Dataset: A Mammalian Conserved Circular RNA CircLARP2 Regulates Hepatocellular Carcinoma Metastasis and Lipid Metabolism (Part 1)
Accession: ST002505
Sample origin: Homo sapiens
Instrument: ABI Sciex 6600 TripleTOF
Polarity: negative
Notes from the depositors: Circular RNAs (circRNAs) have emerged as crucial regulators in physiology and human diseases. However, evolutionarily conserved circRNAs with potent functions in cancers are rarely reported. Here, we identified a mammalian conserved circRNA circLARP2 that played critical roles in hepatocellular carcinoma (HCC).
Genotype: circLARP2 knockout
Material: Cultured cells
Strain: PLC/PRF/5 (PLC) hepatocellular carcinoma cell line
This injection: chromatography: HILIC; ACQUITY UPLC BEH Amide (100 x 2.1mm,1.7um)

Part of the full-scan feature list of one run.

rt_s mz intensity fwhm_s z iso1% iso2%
60 401.031 1.1e3 20 - - -
60 688.495 1.1e3 11 - - -
61 180.841 5.0e3 16 - - -
61 687.542 2.3e3 23 - - -
61 838.496 1.5e3 4 - - -
61 393.116 1.1e3 9 - - -
61 178.843 4.5e3 17 - - -
62 182.824 5.2e3 15 - - -
62 184.822 3.5e3 15 - - -
62 289.102 1.6e3 7 - - -
62 792.549 1.3e3 5 - - -
62 788.531 1.1e3 8 - - -
62 373.061 1.0e3 4 - - -
62 750.539 1.0e3 3 - - -
63 267.084 2.2e3 11 - - -
63 770.577 2.5e3 6 - - -
63 168.104 2.3e3 6 - - -
63 115.076 2.1e3 4 - - -
63 278.018 1.5e3 10 - - -
63 281.253 1.1e3 8 - - -
63 730.548 1.0e3 6 - - -
64 129.585 2.1e3 9 - - -
64 745.545 2.6e3 7 - - -
64 889.637 1.7e3 15 - - -
64 80.670 1.2e3 15 - - -
66 114.937 1.9e3 10 - - -
66 185.117 1.4e3 6 - - -
66 171.103 3.1e3 7 - - -
66 140.985 1.6e3 18 - - -
67 472.926 3.0e3 18 - - -
67 149.026 1.3e3 6 - - -
67 139.076 1.1e3 21 - - -
68 470.929 2.6e3 21 - - -
68 211.058 2.7e3 35 - - -
68 265.144 1.6e3 3 - - -
68 401.032 1.4e3 5 - - -
68 289.106 1.4e3 5 - - -
68 333.093 1.4e3 27 - - -
68 775.536 1.2e3 12 - - -
68 838.491 1.2e3 11 - - -
68 241.051 1.0e3 3 - - -
69 351.946 3.3e3 25 - - -
69 117.928 1.9e3 43 - - -
69 160.842 1.5e3 6 - - -
69 158.127 1.3e3 8 - - -
69 458.956 1.3e3 13 - - -
69 155.060 1.1e3 5 - - -
70 356.048 8.5e3 14 1 27 -
70 219.175 1.9e3 17 - - -
70 750.546 1.5e3 10 - - -
70 791.544 1.3e3 7 - - -
71 455.961 3.5e3 11 - - -
71 232.962 1.7e3 21 - - -
71 746.072 1.5e3 4 - - -
71 666.059 1.4e3 29 - - -
71 196.007 1.1e3 4 - - -
72 187.043 2.4e3 8 - - -
72 163.894 1.2e3 11 - - -
72 840.497 1.1e3 14 - - -
72 776.546 1.1e3 2 - - -
72 187.011 1.1e3 4 - - -
72 744.559 4.4e3 4 2 77 -
72 411.007 2.7e3 6 - - -
72 177.093 2.1e3 5 - - -
72 289.101 2.0e3 10 - - -
72 138.020 2.0e3 11 - - -
72 152.038 1.5e3 4 - - -
72 157.087 1.4e3 12 - - -
72 256.235 1.4e3 5 - - -
72 377.032 1.4e3 10 - - -
72 747.063 1.3e3 13 - - -
72 700.529 1.1e3 10 1 47 -
72 137.023 1.1e3 10 - - -
72 505.091 4.9e3 15 - - -
72 1112.631 1.3e3 15 - - -
72 688.553 1.0e3 7 - - -
73 219.172 1.3e3 5 - - -
73 163.041 1.0e3 12 - - -
74 183.065 3.3e3 17 - - -
74 125.034 2.0e3 7 - - -
74 819.587 1.4e3 5 - - -
74 200.005 1.3e3 3 - - -
74 491.076 1.2e3 11 - - -
74 85.066 3.6e3 15 - - -
74 716.517 3.6e3 5 - - -
74 178.846 2.4e3 4 - - -
74 96.960 2.4e3 40 - - -
74 183.140 1.9e3 10 - - -
75 159.065 4.2e3 27 - - -
75 357.100 4.0e3 10 1 30 -
75 282.104 2.9e3 31 - - -
75 774.536 2.4e3 13 - - -
75 188.111 2.1e3 18 - - -
75 746.062 1.3e3 16 - - -
75 294.182 1.1e3 7 - - -
75 180.035 3.8e3 5 - - -
75 455.956 2.3e3 5 - - -
75 144.045 2.3e3 33 - - -
75 820.535 1.3e3 8 - - -
75 821.570 1.1e3 14 - - -
76 131.060 5.4e3 27 - - -
76 99.925 4.0e3 67 - - -
76 472.932 2.6e3 7 - - -
76 888.632 2.6e3 42 - - -
76 71.050 1.8e3 13 - - -
76 200.001 1.7e3 6 - - -
76 885.549 1.5e3 9 - - -
76 527.075 1.4e3 13 - - -
76 417.323 1.0e3 4 - - -
76 506.095 2.2e3 7 - - -
76 527.069 2.0e3 26 - - -
76 241.073 1.6e3 5 - - -
76 158.126 1.4e3 7 - - -
76 762.501 1.4e3 8 - - -
76 412.009 1.1e3 18 - - -
76 485.136 1.1e3 22 1 36 -
76 196.012 1.0e3 4 - - -
77 297.077 1.9e3 40 - - -
77 187.015 1.6e3 17 - - -
77 860.598 1.4e3 30 - - -
77 1112.616 1.3e3 9 - - -
77 914.629 1.3e3 6 - - -
77 831.626 1.1e3 14 - - -
77 401.037 1.0e3 7 - - -
78 457.952 1.6e3 5 - - -
78 199.171 1.5e3 11 - - -
78 816.573 1.4e3 20 - - -
78 433.144 1.2e3 25 - - -
78 889.632 1.7e3 9 - - -
78 723.510 1.2e3 20 - - -
78 149.026 1.1e3 4 - - -
79 267.084 8.1e3 28 - - -
79 357.099 4.1e3 17 - - -
79 914.652 1.7e3 19 1 42 -
79 688.500 1.1e3 6 - - -
79 141.016 1.0e3 14 - - -
79 116.928 9.0e3 79 1 16 -
79 128.658 4.5e3 33 1 15 -
79 376.035 3.6e3 9 - - -
79 766.532 2.3e3 22 - - -
79 152.037 1.8e3 6 - - -
79 743.542 1.8e3 7 - - -
79 521.065 1.1e3 11 - - -
79 392.006 1.0e3 13 - - -
80 248.971 2.7e3 39 - - -
80 819.590 2.1e3 6 - - -
80 413.013 1.9e3 5 - - -
80 289.094 1.6e3 7 - - -
80 333.088 1.5e3 14 - - -
80 223.029 1.3e3 8 - - -
81 505.092 6.2e3 18 - - -
81 87.046 3.8e3 6 - - -
81 764.519 2.1e3 7 - - -
81 183.004 1.6e3 15 - - -
81 220.144 1.3e3 8 - - -
81 517.161 1.3e3 17 - - -
81 821.558 1.2e3 5 - - -
81 412.015 1.1e3 7 - - -
81 820.569 1.1e3 4 - - -
81 171.061 1.0e3 4 - - -
81 748.522 3.7e3 11 - - -
81 187.041 2.9e3 5 - - -
81 165.893 1.4e3 12 - - -
81 225.054 1.3e3 7 - - -
81 369.038 1.2e3 5 - - -
81 890.629 1.1e3 17 - - -
82 192.048 5.4e3 42 - - -
82 171.104 4.6e3 10 - - -
82 351.949 2.7e3 8 - - -
82 138.020 2.0e3 11 - - -
82 874.629 1.1e3 4 - - -
82 145.051 1.1e3 15 - - -
83 171.101 5.3e3 17 1 14 -
83 233.154 2.8e3 45 - - -
83 506.102 2.0e3 3 - - -
83 889.640 1.7e3 12 1 38 -
83 366.120 1.4e3 11 - - -
83 114.935 1.9e3 15 - - -
83 213.050 1.7e3 5 - - -
83 765.535 1.4e3 8 - - -
83 485.138 1.3e3 11 - - -
83 763.526 1.2e3 8 - - -
84 248.974 2.6e3 11 - - -
84 819.603 1.7e3 3 - - -
84 791.541 1.5e3 7 - - -
84 155.062 1.4e3 12 - - -
84 158.124 1.4e3 8 - - -
84 820.555 1.3e3 5 - - -
84 293.137 1.1e3 7 - - -
85 257.078 1.5e3 8 - - -
85 149.059 1.1e3 11 - - -
85 740.535 1.1e3 4 - - -
85 149.024 1.2e3 10 - - -
85 732.092 1.2e3 10 - - -
85 822.566 1.2e3 15 1 29 -
85 124.050 1.1e3 12 - - -
86 171.143 4.2e3 6 - - -
86 183.067 3.5e3 5 - - -
86 250.146 2.2e3 26 - - -
86 199.168 1.6e3 7 - - -
